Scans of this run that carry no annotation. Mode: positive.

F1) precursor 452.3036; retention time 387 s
280.2935 [100] / 298.3039 [25] / 281.2964 [19] / 452.3024 [13] / 155.0072 [9] / 378.2685 [6] / 434.2927 [5] / 299.3071 [5] / 98.9818 [3] / 313.2632 [2] / 435.2974 [2]

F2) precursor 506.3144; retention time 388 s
184.0688 [100] / 104.1042 [81] / 124.9959 [53] / 240.0942 [49] / 181.0216 [33] / 166.0585 [28] / 365.2977 [16] / 367.2750 [15] / 185.0718 [10] / 339.2794 [10] / 98.9855 [7] / 334.3053 [7] / 291.2653 [6] / 105.1073 [6] / 135.1119 [6] / 167.0594 [4] / 366.3037 [4] / 319.7122 [4] / 210.0748 [4] / 368.2798 [4] / 367.3195 [4] / 93.0667 [4] / 124.0498 [4] / 210.0021 [4] / 151.0779 [4] / 280.2958 [4] / 286.7520 [3] / 185.1076 [3] / 190.0266 [3] / 489.3244 [3] / 182.0562 [3] / 119.0751 [3] / 149.1288 [3] / 165.1631 [3] / 225.1045 [3] / 91.9949 [3]

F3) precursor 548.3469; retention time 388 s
184.0657 [100] / 548.3458 [18] / 104.1022 [17] / 185.0678 [6] / 124.9940 [6] / 530.3353 [5] / 365.2880 [3] / 258.0986 [2]

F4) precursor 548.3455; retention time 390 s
184.0650 [100] / 104.1018 [18] / 548.3450 [15] / 124.9935 [8] / 185.0671 [6] / 530.3341 [4] / 258.0984 [3] / 461.2410 [2] / 341.2890 [2]

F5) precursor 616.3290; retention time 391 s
433.2717 [100] / 557.2599 [49] / 227.1914 [38] / 146.9731 [30] / 434.2744 [29] / 616.3226 [28] / 184.0668 [22] / 317.1938 [21] / 558.2626 [15] / 341.2876 [14] / 559.2648 [14] / 441.2189 [12] / 321.2236 [11] / 341.7296 [9] / 435.2718 [9] / 390.2626 [8] / 539.9860 [8] / 285.9478 [8] / 110.0970 [7] / 318.1898 [7] / 267.2790 [7] / 561.3990 [7] / 203.8185 [6] / 478.3095 [6] / 412.2894 [6] / 123.1121 [6] / 135.0231 [6] / 169.0130 [6] / 453.2241 [6] / 296.2673 [6] / 325.1760 [6] / 345.0667 [6] / 434.3380 [6] / 491.2755 [6] / 152.0645 [6] / 204.0995 [6]

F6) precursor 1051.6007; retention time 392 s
341.2995 [100] / 526.3048 [64] / 421.2640 [30] / 508.2939 [22] / 342.3024 [20] / 527.3069 [14] / 106.0477 [9] / 354.2935 [8] / 155.0080 [8] / 422.2669 [7] / 260.0483 [6] / 509.2969 [6] / 343.3045 [3] / 173.0172 [3] / 267.2641 [3] / 355.2983 [3] / 528.3095 [2]

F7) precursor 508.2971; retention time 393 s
367.2781 [100] / 184.0707 [24] / 368.2843 [14] / 155.0081 [14] / 104.1054 [12] / 124.9967 [12] / 135.1137 [9] / 506.3546 [8] / 265.2474 [7] / 369.2817 [6] / 308.2874 [5] / 95.0837 [5] / 107.0844 [5] / 97.0998 [5] / 149.1302 [5] / 109.0978 [4] / 268.2646 [4] / 240.1035 [4] / 247.2332 [4] / 121.1049 [4] / 163.1437 [4] / 309.2947 [4] / 327.2797 [4] / 137.1312 [4] / 286.6938 [3] / 227.2018 [3] / 365.3002 [3] / 169.0868 [3] / 505.3214 [3] / 111.1172 [3] / 366.3583 [3] / 185.0760 [3] / 97.0646 [3] / 105.1131 [3] / 158.0417 [3] / 281.0941 [3]

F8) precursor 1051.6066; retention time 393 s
341.3008 [100] / 526.3073 [53] / 421.2653 [35] / 508.2961 [21] / 342.3033 [19] / 527.3093 [10] / 106.0480 [8] / 155.0077 [8] / 354.2950 [7] / 422.2684 [7] / 260.0489 [5] / 509.2998 [5] / 267.2637 [3] / 173.0188 [2] / 343.3076 [2]

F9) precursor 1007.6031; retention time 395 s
341.2967 [100] / 342.2996 [24] / 482.3094 [15] / 339.2807 [8] / 480.2950 [6] / 483.3132 [4] / 343.3036 [3] / 481.2982 [3] / 310.3031 [2] / 526.2971 [2] / 421.2612 [2]

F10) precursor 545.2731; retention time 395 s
184.0689 [100] / 477.2160 [57] / 341.2962 [49] / 461.2522 [38] / 104.1032 [21] / 459.2086 [16] / 443.2402 [16] / 207.9938 [14] / 194.9975 [14] / 290.9255 [13] / 495.2255 [13] / 154.9363 [13] / 210.9628 [12] / 342.2992 [11] / 192.9516 [11] / 478.2165 [11] / 136.9271 [10] / 365.2936 [9] / 534.2346 [8] / 98.9816 [8] / 381.2908 [7] / 530.3484 [7] / 354.2859 [7] / 462.2579 [6] / 258.0989 [6] / 173.0159 [6] / 155.0032 [6] / 282.0232 [6] / 308.9375 [5] / 176.9850 [5] / 364.9615 [5] / 421.2664 [5] / 124.9965 [5] / 326.9433 [5] / 267.2600 [4] / 297.9937 [4]

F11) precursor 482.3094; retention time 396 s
341.2944 [100] / 342.2978 [20] / 339.2792 [10] / 285.2694 [7] / 310.3017 [7] / 340.2820 [4] / 308.2847 [3] / 267.2593 [3] / 109.0971 [3] / 343.3009 [2]

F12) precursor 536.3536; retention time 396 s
184.0680 [100] / 536.3535 [21] / 104.1038 [19] / 124.9956 [7] / 185.0706 [5] / 258.1010 [5] / 518.3452 [5] / 353.2932 [3] / 519.3436 [2]

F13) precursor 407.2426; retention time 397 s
169.0206 [100] / 112.9955 [95] / 184.0679 [29] / 264.2614 [15] / 136.9273 [11] / 369.1765 [9] / 149.0401 [8] / 170.0283 [8] / 278.9836 [8] / 263.1300 [8] / 350.2298 [8] / 187.1016 [7] / 324.2354 [7] / 184.9950 [7] / 131.0066 [7] / 248.0844 [7] / 154.9309 [7] / 114.0484 [7] / 203.1440 [7] / 349.2755 [7] / 112.9472 [6] / 139.0098 [6] / 155.0026 [6] / 162.9391 [6] / 359.1886 [6] / 136.1152 [6] / 149.0207 [6] / 334.2581 [6] / 363.1479 [6] / 124.9938 [6] / 133.0988 [6] / 249.1719 [6] / 113.0867 [6] / 152.9800 [6] / 171.0087 [6] / 199.0007 [6]

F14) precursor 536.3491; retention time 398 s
184.0659 [100] / 104.1025 [23] / 536.3486 [16] / 185.0676 [9] / 124.9946 [8] / 518.3362 [7] / 353.2904 [3] / 173.0734 [3] / 258.1005 [3] / 266.2705 [2] / 341.2916 [2] / 519.3436 [2]

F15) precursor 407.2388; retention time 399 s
169.0186 [100] / 112.9946 [79] / 184.0662 [64] / 405.2780 [18] / 136.9236 [17] / 171.0221 [13] / 264.2542 [12] / 185.0659 [11] / 110.1040 [11] / 133.0976 [11] / 183.0357 [11] / 123.0643 [10] / 170.0217 [10] / 342.1616 [10] / 105.9986 [10] / 166.0614 [10] / 109.0968 [10] / 172.9464 [10] / 139.0094 [10] / 137.1246 [9] / 121.1074 [9] / 140.0684 [9] / 151.0108 [9] / 121.0593 [9] / 219.0872 [9] / 180.9350 [9] / 197.0019 [9] / 206.1333 [9] / 316.1303 [9] / 213.1032 [8] / 214.9264 [8] / 241.1033 [8] / 323.0416 [8] / 333.2600 [8] / 257.1199 [8] / 297.1459 [8]

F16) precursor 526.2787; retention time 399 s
184.0614 [100] / 341.2825 [60] / 342.2849 [13] / 154.9999 [12] / 354.2752 [8] / 173.0093 [8] / 185.0643 [6] / 124.9908 [6] / 98.9772 [5] / 106.0425 [3] / 186.0647 [2] / 267.2486 [2] / 343.2878 [2] / 109.0936 [2]

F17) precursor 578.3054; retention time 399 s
184.0602 [100] / 189.0631 [90] / 292.2801 [67] / 390.2509 [59] / 437.2952 [56] / 115.0326 [23] / 251.0146 [21] / 391.2540 [17] / 438.2961 [16] / 425.2975 [16] / 439.2963 [14] / 313.2517 [13] / 190.0634 [13] / 209.0073 [13] / 217.0917 [12] / 133.0918 [12] / 171.0507 [11] / 269.0199 [10] / 578.3031 [10] / 221.2164 [9] / 135.1055 [8] / 433.1307 [8] / 392.2559 [8] / 265.2381 [8] / 293.2852 [8] / 95.0788 [8] / 168.0925 [8] / 149.1172 [7] / 121.0948 [7] / 187.0833 [7] / 257.2233 [6] / 126.0780 [6] / 438.3885 [6] / 145.0543 [6] / 478.2953 [6] / 263.2397 [5]

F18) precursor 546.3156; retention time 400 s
184.0600 [100] / 341.2803 [55] / 146.9723 [46] / 487.2456 [33] / 461.2302 [30] / 546.3136 [22] / 443.2227 [21] / 104.1000 [21] / 342.2859 [19] / 488.2444 [16] / 485.2322 [14] / 462.2360 [13] / 477.1896 [12] / 207.9872 [10] / 194.9882 [9] / 176.9786 [9] / 98.9780 [9] / 136.9233 [8] / 131.0768 [8] / 459.1795 [8] / 479.3027 [8] / 209.0948 [7] / 240.0834 [7] / 195.0845 [7] / 402.0511 [7] / 97.1024 [6] / 488.3308 [6] / 493.9697 [6] / 177.1210 [6] / 178.1136 [6] / 417.7611 [6] / 477.2900 [6] / 486.2584 [6] / 120.9335 [6] / 154.9349 [6] / 234.9605 [6]

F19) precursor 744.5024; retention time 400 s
603.4932 [100] / 184.0612 [50] / 604.4962 [44] / 605.4976 [17] / 149.1208 [8] / 339.2614 [8] / 109.0943 [7] / 265.2354 [7] / 263.2201 [6] / 341.2812 [6] / 602.4883 [6] / 124.9898 [5] / 267.2498 [5] / 185.0598 [5] / 337.2500 [4] / 306.2599 [4] / 478.2939 [4] / 121.0903 [4] / 601.4740 [4] / 557.9888 [4] / 194.9929 [3] / 224.1618 [3] / 506.0986 [3] / 142.0193 [3] / 462.2720 [3] / 487.2289 [3] / 95.0771 [3] / 280.7957 [3] / 420.1538 [3] / 340.2739 [3] / 154.9301 [3] / 161.1186 [3] / 597.3083 [3] / 137.1209 [3] / 166.0944 [3] / 701.3544 [3]

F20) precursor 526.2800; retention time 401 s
341.2834 [100] / 184.0618 [87] / 155.0002 [25] / 342.2865 [22] / 354.2760 [14] / 173.0099 [10] / 98.9775 [9] / 185.0657 [6] / 124.9911 [5] / 267.2506 [5] / 343.2860 [4] / 421.2427 [4] / 308.2732 [3] / 355.2781 [3] / 106.0434 [3] / 104.0991 [2]

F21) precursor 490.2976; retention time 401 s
318.2950 [100] / 336.3045 [46] / 319.2969 [28] / 490.2938 [22] / 472.2843 [20] / 416.2674 [11] / 337.3091 [9] / 98.9779 [9] / 155.0011 [8] / 142.0149 [5] / 473.2893 [5] / 320.3053 [5] / 107.0787 [5] / 181.0148 [5] / 95.0751 [5] / 198.0406 [4] / 133.0896 [4] / 339.2002 [4] / 149.1197 [4] / 184.0568 [4] / 320.1331 [4] / 295.1794 [4] / 301.2678 [3] / 417.2675 [3] / 153.1373 [3] / 161.1235 [3] / 119.0807 [3] / 225.2323 [3] / 240.8230 [3] / 416.3228 [3] / 231.0868 [3] / 104.1055 [3] / 124.1092 [3] / 105.0630 [3] / 136.0551 [3] / 180.1627 [3]

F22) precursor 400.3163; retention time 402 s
400.3159 [100] / 341.2455 [26] / 144.0910 [18] / 339.2015 [15] / 321.1904 [12] / 342.2444 [12] / 295.1762 [11] / 239.2208 [9] / 136.9195 [7] / 163.0042 [7] / 184.0644 [7] / 192.9451 [6] / 340.1985 [6] / 228.9314 [5] / 273.2049 [5] / 313.2023 [5] / 222.0606 [5] / 332.1572 [5] / 315.0459 [5] / 368.9657 [5] / 169.9547 [5] / 133.0623 [5] / 139.0292 [5] / 179.9813 [5] / 330.1353 [5] / 322.1948 [5] / 361.1879 [5] / 197.1172 [5] / 103.0435 [4] / 135.9577 [4] / 172.1224 [4] / 192.8844 [4] / 272.1609 [4] / 316.0946 [4] / 264.2478 [4] / 348.1603 [4]

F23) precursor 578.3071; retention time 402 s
184.0618 [100] / 217.0930 [41] / 437.2968 [35] / 125.0514 [21] / 143.0603 [18] / 364.2363 [13] / 438.2974 [12] / 124.9917 [12] / 279.0444 [11] / 189.0620 [9] / 168.0941 [9] / 390.2503 [9] / 135.1116 [8] / 197.0666 [7] / 233.0394 [6] / 95.0803 [6] / 439.3001 [6] / 115.0508 [6] / 391.2883 [6] / 279.2501 [6] / 218.0983 [6] / 173.0730 [6] / 341.2901 [5] / 308.2769 [5] / 123.1099 [5] / 265.2363 [4] / 392.2968 [4] / 293.2837 [4] / 154.9998 [4] / 322.0798 [4] / 186.1017 [4] / 107.0773 [4] / 266.2662 [4] / 119.0825 [4] / 174.0787 [4] / 115.0689 [3]

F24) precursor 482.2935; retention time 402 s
341.2827 [100] / 342.2856 [19] / 310.2901 [16] / 155.0002 [4] / 343.2873 [3] / 311.2929 [3] / 173.0098 [2] / 267.2499 [2]

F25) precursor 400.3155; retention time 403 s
400.3150 [100] / 144.0915 [23] / 339.2009 [19] / 341.2439 [17] / 321.1889 [12] / 136.9218 [9] / 129.0751 [9] / 340.2107 [8] / 124.9910 [8] / 283.2465 [7] / 145.0930 [7] / 160.1139 [6] / 284.2445 [6] / 313.1835 [6] / 114.9566 [6] / 278.9502 [6] / 331.1984 [6] / 239.2228 [6] / 183.0550 [5] / 100.9474 [5] / 200.9920 [5] / 115.9540 [5] / 117.0611 [5] / 233.9410 [5] / 139.1018 [5] / 163.1311 [5] / 256.9791 [5] / 192.9693 [5] / 95.0770 [5] / 136.9929 [5] / 171.0024 [5] / 298.1326 [5] / 344.2512 [5] / 289.8979 [5] / 296.1858 [5] / 316.1218 [5]

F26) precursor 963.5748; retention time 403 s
482.2928 [100] / 341.2827 [86] / 464.2821 [26] / 483.2948 [26] / 342.2856 [18] / 421.2434 [7] / 465.2854 [6] / 310.2893 [5] / 216.0483 [4] / 484.2963 [4] / 343.2881 [2]

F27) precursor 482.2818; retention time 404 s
341.2738 [100] / 342.2757 [34] / 310.2806 [29] / 154.9950 [7] / 311.2834 [5] / 343.2773 [4] / 98.9740 [4] / 173.0040 [4] / 267.2416 [3] / 216.0419 [3] / 109.0900 [2] / 341.8765 [2]

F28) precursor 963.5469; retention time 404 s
341.2727 [100] / 482.2787 [85] / 464.2682 [31] / 483.2808 [29] / 342.2751 [24] / 421.2297 [9] / 465.2707 [7] / 310.2798 [6] / 216.0414 [5] / 484.2824 [4] / 422.2326 [2] / 343.2778 [2]

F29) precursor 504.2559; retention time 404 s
461.2184 [100] / 341.2711 [43] / 462.2207 [24] / 194.9824 [14] / 443.2081 [13] / 477.1810 [13] / 342.2732 [11] / 504.2534 [10] / 381.2592 [8] / 145.9820 [6] / 308.9142 [6] / 459.1741 [5] / 136.9176 [5] / 290.9060 [5] / 346.9265 [5] / 478.1843 [4] / 364.9319 [4] / 120.9551 [4] / 363.2520 [4] / 192.9386 [4] / 176.9743 [3] / 463.2243 [3] / 444.2127 [3] / 184.0549 [2] / 343.2777 [2] / 195.9845 [2]

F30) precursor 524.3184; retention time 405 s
184.0553 [100] / 524.3188 [18] / 341.2700 [17] / 104.0961 [15] / 185.0585 [9] / 124.9874 [6] / 342.2727 [4] / 506.3102 [4] / 154.9938 [3] / 522.2979 [3] / 354.2619 [2] / 98.9736 [2] / 105.1017 [2] / 507.3109 [2]

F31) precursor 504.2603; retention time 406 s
461.2218 [100] / 341.2746 [39] / 462.2259 [27] / 194.9860 [14] / 443.2121 [13] / 504.2614 [12] / 342.2774 [9] / 477.1862 [7] / 120.9550 [7] / 381.2630 [6] / 308.9169 [5] / 459.1744 [5] / 463.2243 [5] / 192.9384 [5] / 290.9088 [5] / 136.9187 [4] / 163.9931 [4] / 176.9750 [4] / 478.1874 [3] / 210.9505 [3] / 364.9365 [3] / 444.2153 [3] / 495.1965 [3] / 145.9841 [2] / 346.9297 [2] / 270.9016 [2] / 154.9294 [2]

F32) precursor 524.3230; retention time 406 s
184.0574 [100] / 524.3227 [21] / 104.0975 [15] / 185.0597 [6] / 124.9884 [5] / 341.2738 [5] / 506.3138 [5] / 258.0872 [2]

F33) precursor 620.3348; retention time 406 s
184.0567 [100] / 539.9564 [23] / 477.9451 [8] / 557.9653 [8] / 185.0598 [7] / 475.9522 [6] / 620.3368 [5] / 393.9349 [4] / 413.9392 [4] / 331.9236 [4] / 455.9465 [4] / 415.9341 [3] / 124.9888 [3] / 289.9160 [3] / 274.9090 [3] / 540.9612 [2] / 352.9103 [2]

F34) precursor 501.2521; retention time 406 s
461.2213 [100] / 341.2737 [49] / 477.1841 [26] / 290.9081 [15] / 194.9845 [14] / 443.2126 [14] / 459.1779 [13] / 136.9191 [12] / 495.1918 [11] / 462.2258 [11] / 308.9159 [10] / 192.9406 [10] / 228.9590 [9] / 478.1867 [7] / 364.9409 [7] / 184.0546 [7] / 342.2775 [6] / 346.9285 [6] / 234.8858 [5] / 210.9496 [5] / 120.9548 [5] / 381.2601 [5] / 421.1628 [4] / 154.9285 [4] / 460.1808 [4] / 176.9754 [4] / 285.2529 [4] / 291.2037 [4] / 145.9825 [3] / 252.8964 [3] / 444.2169 [3] / 479.1863 [3] / 118.9083 [3] / 496.1976 [3] / 267.2418 [3] / 461.2837 [2]

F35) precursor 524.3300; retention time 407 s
184.0600 [100] / 104.0986 [32] / 524.3287 [17] / 124.9897 [11] / 185.0614 [10] / 341.2764 [6] / 506.3184 [5] / 258.0890 [4] / 166.0490 [3]

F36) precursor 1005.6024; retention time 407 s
524.3282 [100] / 525.3307 [25] / 184.0583 [17] / 104.0980 [7] / 526.3313 [5] / 506.3169 [4]

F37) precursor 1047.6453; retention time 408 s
524.3290 [100] / 525.3309 [28] / 184.0585 [23] / 1047.6477 [20] / 104.0983 [11] / 526.3326 [5] / 506.3181 [5]

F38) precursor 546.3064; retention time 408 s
487.2393 [100] / 104.0980 [30] / 488.2418 [27] / 146.9694 [21] / 546.3073 [20] / 341.2772 [19] / 489.2440 [8] / 342.2790 [5] / 184.0593 [3] / 443.2172 [3] / 506.3152 [2] / 105.1005 [2]

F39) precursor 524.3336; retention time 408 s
184.0621 [100] / 104.0997 [49] / 524.3306 [37] / 124.9901 [28] / 185.0621 [26] / 506.3199 [21] / 341.2780 [19] / 258.0898 [14] / 166.0493 [10] / 507.3226 [6] / 105.1015 [4] / 186.0631 [4] / 342.2807 [4] / 447.2502 [2] / 163.0024 [2]

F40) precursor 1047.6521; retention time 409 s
524.3317 [100] / 525.3328 [60] / 184.0594 [37] / 1047.6515 [28] / 104.0986 [23] / 506.3192 [10] / 526.3342 [9] / 507.3223 [3] / 538.3422 [2] / 525.0805 [2] / 627.4191 [2] / 185.0614 [2]

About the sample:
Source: Homo sapiens
MS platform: maXis
This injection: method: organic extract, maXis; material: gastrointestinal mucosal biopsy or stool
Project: Human dataset
